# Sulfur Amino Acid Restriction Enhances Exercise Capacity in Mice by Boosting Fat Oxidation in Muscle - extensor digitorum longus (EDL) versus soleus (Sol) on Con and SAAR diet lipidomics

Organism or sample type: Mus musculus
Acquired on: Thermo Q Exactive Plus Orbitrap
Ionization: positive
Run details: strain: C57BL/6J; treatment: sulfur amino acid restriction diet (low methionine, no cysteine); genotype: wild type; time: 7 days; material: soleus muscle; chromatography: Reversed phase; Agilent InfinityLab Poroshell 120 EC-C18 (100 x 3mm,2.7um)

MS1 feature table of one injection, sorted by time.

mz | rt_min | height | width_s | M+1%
423.361 | 13.68 | 5.7e5 | 11 | 39
516.425 | 13.68 | 5.4e5 | 7 | 26
747.599 | 13.68 | 5.4e5 | 7 | 49
665.595 | 13.68 | 4.4e5 | 17 | -
801.725 | 13.68 | 4.4e5 | 11 | -
430.375 | 13.68 | 4.3e5 | 10 | -
413.376 | 13.68 | 4.3e5 | 8 | -
535.883 | 13.68 | 4.2e5 | 15 | -
766.573 | 13.68 | 4.1e5 | 7 | -
598.938 | 13.68 | 3.8e5 | 12 | -
692.333 | 13.68 | 3.5e5 | 7 | -
633.508 | 13.68 | 3.2e5 | 8 | -
490.388 | 13.68 | 3.2e5 | 10 | -
663.452 | 13.68 | 3.1e5 | 14 | 46
399.361 | 13.68 | 3.1e5 | 8 | -
427.392 | 13.68 | 3.1e5 | 12 | 31
691.313 | 13.70 | 1.0e6 | 6 | -
742.572 | 13.70 | 8.0e5 | 7 | 48
423.418 | 13.70 | 7.2e5 | 12 | 30
713.654 | 13.70 | 7.0e5 | 7 | -
647.502 | 13.70 | 5.6e5 | 10 | 51
864.588 | 13.70 | 5.2e5 | 6 | -
844.583 | 13.70 | 5.1e5 | 10 | -
677.431 | 13.70 | 5.0e5 | 7 | -
694.458 | 13.73 | 3.1e6 | 7 | 54
764.521 | 13.73 | 3.0e6 | 8 | 51
690.505 | 13.73 | 1.1e6 | 10 | 37
674.285 | 13.73 | 5.8e5 | 6 | -
690.541 | 13.75 | 5.8e5 | 10 | 54
963.903 | 13.77 | 1.4e6 | 28 | -
808.306 | 13.77 | 1.1e6 | 6 | -
818.055 | 13.77 | 5.1e5 | 15 | -
805.844 | 13.80 | 2.4e6 | 14 | 26
965.909 | 13.80 | 4.1e5 | 10 | -
807.292 | 13.82 | 1.8e6 | 12 | 69
757.907 | 13.82 | 4.2e5 | 18 | -
807.303 | 13.84 | 2.4e6 | 15 | -
830.554 | 13.84 | 9.5e5 | 11 | -
764.555 | 13.84 | 7.7e5 | 11 | 52
776.523 | 13.84 | 6.6e5 | 12 | 59
817.556 | 13.84 | 5.5e5 | 12 | -
692.557 | 13.84 | 5.5e5 | 11 | 66
923.682 | 13.84 | 3.4e5 | 15 | -
838.536 | 13.87 | 1.7e6 | 11 | 59
759.238 | 13.87 | 6.1e5 | 14 | 54
806.300 | 13.87 | 3.7e5 | 11 | -
804.380 | 13.87 | 3.4e5 | 12 | -
805.830 | 13.89 | 2.0e6 | 11 | 42
757.895 | 13.89 | 5.7e5 | 14 | 50
759.228 | 13.89 | 5.1e5 | 11 | 64
783.268 | 13.89 | 3.8e5 | 10 | -
808.312 | 13.91 | 6.0e5 | 10 | -
814.570 | 13.94 | 2.0e6 | 11 | 42
964.909 | 13.94 | 1.1e6 | 26 | -
804.552 | 13.96 | 2.5e6 | 8 | 44
766.573 | 13.96 | 1.3e6 | 8 | 45
790.537 | 13.96 | 1.2e6 | 10 | 52
864.620 | 13.96 | 1.0e6 | 8 | 46
844.524 | 13.96 | 7.0e5 | 18 | 47
879.657 | 13.96 | 5.7e5 | 17 | 57
778.571 | 13.96 | 4.1e5 | 15 | 43
538.554 | 13.96 | 3.9e5 | 8 | -
781.873 | 13.96 | 3.7e5 | 10 | -
840.617 | 13.96 | 3.3e5 | 6 | -
369.350 | 13.98 | 1.3e6 | 11 | 38
816.588 | 13.98 | 6.9e5 | 8 | 60
384.325 | 13.98 | 5.9e5 | 17 | 29
890.636 | 13.98 | 5.7e5 | 10 | -
693.685 | 13.98 | 4.7e5 | 17 | 68
831.819 | 13.98 | 4.6e5 | 10 | 46
437.434 | 13.98 | 4.3e5 | 28 | 31
532.410 | 13.98 | 4.2e5 | 25 | -
906.597 | 13.98 | 3.9e5 | 11 | -
814.535 | 14.00 | 2.2e6 | 7 | 56
792.553 | 14.00 | 2.0e6 | 8 | 59
447.345 | 14.00 | 6.2e5 | 11 | 28
383.330 | 14.00 | 5.9e5 | 8 | 10
445.366 | 14.00 | 5.7e5 | 14 | 43
833.345 | 14.00 | 5.5e5 | 14 | 54
802.574 | 14.00 | 3.7e5 | 8 | -
831.570 | 14.03 | 1.6e6 | 14 | -
809.317 | 14.05 | 4.2e5 | 12 | 47
716.556 | 14.07 | 9.2e5 | 10 | 40
807.845 | 14.07 | 4.0e5 | 11 | -
807.857 | 14.07 | 3.6e5 | 11 | -
383.351 | 14.07 | 3.1e5 | 10 | -
713.654 | 14.10 | 2.5e6 | 12 | 58
623.502 | 14.10 | 1.9e6 | 11 | 40
677.431 | 14.10 | 1.3e6 | 8 | 48
694.458 | 14.10 | 1.2e6 | 10 | 47
882.599 | 14.10 | 1.1e6 | 10 | 56
512.430 | 14.10 | 1.0e6 | 11 | 35
642.316 | 14.10 | 9.2e5 | 10 | 30
446.362 | 14.10 | 3.7e5 | 8 | 36
786.503 | 14.12 | 2.8e6 | 11 | 52
718.573 | 14.12 | 1.9e6 | 12 | 48
397.366 | 14.12 | 7.0e5 | 10 | 32
667.611 | 14.12 | 4.0e5 | 25 | -
750.599 | 14.12 | 3.9e5 | 8 | -
792.587 | 14.12 | 3.2e5 | 11 | -
